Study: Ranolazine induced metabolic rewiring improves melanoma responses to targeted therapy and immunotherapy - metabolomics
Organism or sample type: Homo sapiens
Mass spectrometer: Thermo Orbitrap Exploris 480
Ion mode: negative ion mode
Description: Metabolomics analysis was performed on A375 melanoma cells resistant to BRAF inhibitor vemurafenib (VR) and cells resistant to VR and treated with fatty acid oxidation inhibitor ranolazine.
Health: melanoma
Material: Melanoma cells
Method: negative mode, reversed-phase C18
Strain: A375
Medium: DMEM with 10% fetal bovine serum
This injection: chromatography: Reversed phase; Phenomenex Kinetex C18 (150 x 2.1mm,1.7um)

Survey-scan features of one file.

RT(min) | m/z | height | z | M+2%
0.43 | 834.529 | 7.6e4 | - | -
0.43 | 775.550 | 7.1e4 | 1 | -
0.43 | 786.529 | 6.8e4 | 1 | -
0.43 | 773.534 | 5.6e4 | 1 | -
0.44 | 171.103 | 1.7e5 | - | -
0.46 | 145.963 | 1.5e5 | - | -
0.47 | 101.024 | 3.1e5 | - | -
0.47 | 103.004 | 1.1e5 | - | -
0.48 | 141.017 | 4.7e5 | - | -
0.48 | 121.030 | 2.5e5 | - | -
0.48 | 194.906 | 1.7e5 | - | -
0.49 | 75.009 | 4.5e5 | - | -
0.49 | 68.014 | 2.8e5 | - | -
0.49 | 145.963 | 1.4e5 | - | -
0.50 | 121.030 | 2.1e5 | - | -
0.52 | 194.906 | 2.1e5 | - | -
0.52 | 216.854 | 1.1e5 | - | -
0.52 | 342.044 | 2.5e5 | 1 | -
0.52 | 109.041 | 1.4e5 | - | -
0.52 | 419.988 | 7.0e5 | 1 | -
0.52 | 504.943 | 4.0e5 | 1 | -
0.52 | 98.025 | 3.4e5 | - | -
0.52 | 127.040 | 1.1e5 | - | -
0.52 | 429.472 | 6.5e4 | - | -
0.52 | 510.920 | 5.6e4 | - | -
0.53 | 86.025 | 2.4e5 | - | -
0.53 | 113.036 | 1.9e5 | - | -
0.53 | 99.020 | 1.6e5 | - | -
0.53 | 72.009 | 1.4e5 | - | -
0.53 | 521.943 | 9.6e4 | - | -
0.53 | 539.879 | 7.6e4 | - | -
0.53 | 157.123 | 7.9e5 | - | -
0.53 | 483.965 | 7.0e5 | - | -
0.53 | 527.970 | 5.5e5 | - | -
0.53 | 288.947 | 4.8e5 | - | -
0.53 | 74.025 | 3.6e5 | - | -
0.53 | 96.970 | 3.5e5 | - | -
0.53 | 562.906 | 2.9e5 | 1 | -
0.53 | 522.934 | 2.8e5 | 2 | -
0.53 | 621.929 | 2.7e5 | - | -
0.53 | 145.963 | 2.4e5 | - | -
0.53 | 403.009 | 2.3e5 | - | -
0.53 | 561.908 | 2.1e5 | - | -
0.53 | 622.927 | 1.9e5 | 1 | -
0.53 | 522.434 | 1.9e5 | - | -
0.53 | 533.948 | 1.8e5 | - | -
0.53 | 96.960 | 1.8e5 | - | -
0.53 | 85.004 | 1.8e5 | - | -
0.53 | 263.475 | 1.6e5 | - | -
0.53 | 598.902 | 1.5e5 | - | -
0.53 | 607.914 | 1.1e5 | - | -
0.53 | 440.985 | 1.0e5 | 2 | -
0.53 | 660.059 | 8.9e4 | - | -
0.53 | 278.952 | 7.4e4 | - | -
0.53 | 438.914 | 7.1e4 | - | -
0.53 | 325.066 | 6.3e4 | - | -
0.53 | 585.884 | 6.2e4 | - | -
0.54 | 240.051 | 2.7e5 | - | -
0.54 | 534.448 | 2.1e5 | - | -
0.54 | 488.045 | 1.8e5 | - | -
0.54 | 129.092 | 1.5e5 | - | -
0.54 | 599.900 | 1.3e5 | - | -
0.54 | 236.016 | 1.2e5 | - | -
0.54 | 541.946 | 1.1e5 | 2 | -
0.54 | 505.964 | 9.0e4 | - | -
0.54 | 301.475 | 8.9e4 | - | -
0.54 | 827.058 | 8.8e4 | - | -
0.54 | 608.912 | 8.7e4 | - | -
0.54 | 471.066 | 7.6e4 | - | -
0.54 | 285.073 | 7.0e5 | - | -
0.54 | 506.055 | 7.0e5 | 1 | -
0.54 | 159.528 | 4.4e5 | 2 | -
0.54 | 418.030 | 3.3e5 | 1 | -
0.54 | 489.076 | 3.0e5 | 1 | -
0.54 | 216.051 | 2.3e5 | - | -
0.54 | 97.041 | 2.0e5 | - | -
0.54 | 377.034 | 1.5e5 | - | -
0.54 | 204.035 | 1.2e5 | - | -
0.54 | 342.517 | 8.5e4 | - | -
0.54 | 438.935 | 6.7e4 | - | -
0.54 | 322.004 | 6.2e4 | - | -
0.54 | 845.985 | 6.1e4 | - | -
0.54 | 531.431 | 5.4e4 | - | -
0.54 | 270.933 | 5.4e4 | - | -
0.55 | 113.024 | 2.7e5 | - | -
0.55 | 371.538 | 2.3e5 | - | -
0.55 | 266.900 | 1.9e5 | - | -
0.55 | 171.139 | 1.5e5 | - | -
0.55 | 498.935 | 1.3e5 | - | -
0.55 | 87.045 | 1.3e5 | - | -
0.55 | 418.990 | 9.2e4 | - | -
0.55 | 303.952 | 7.7e4 | - | -
0.55 | 294.467 | 7.6e4 | - | -
0.55 | 267.438 | 6.7e4 | - | -
0.55 | 439.434 | 6.3e4 | - | -
0.55 | 450.947 | 5.6e4 | - | -
0.55 | 289.010 | 6.8e5 | 2 | -
0.55 | 101.024 | 3.9e5 | - | -
0.55 | 269.934 | 3.9e5 | - | -
0.55 | 240.977 | 2.9e5 | - | -
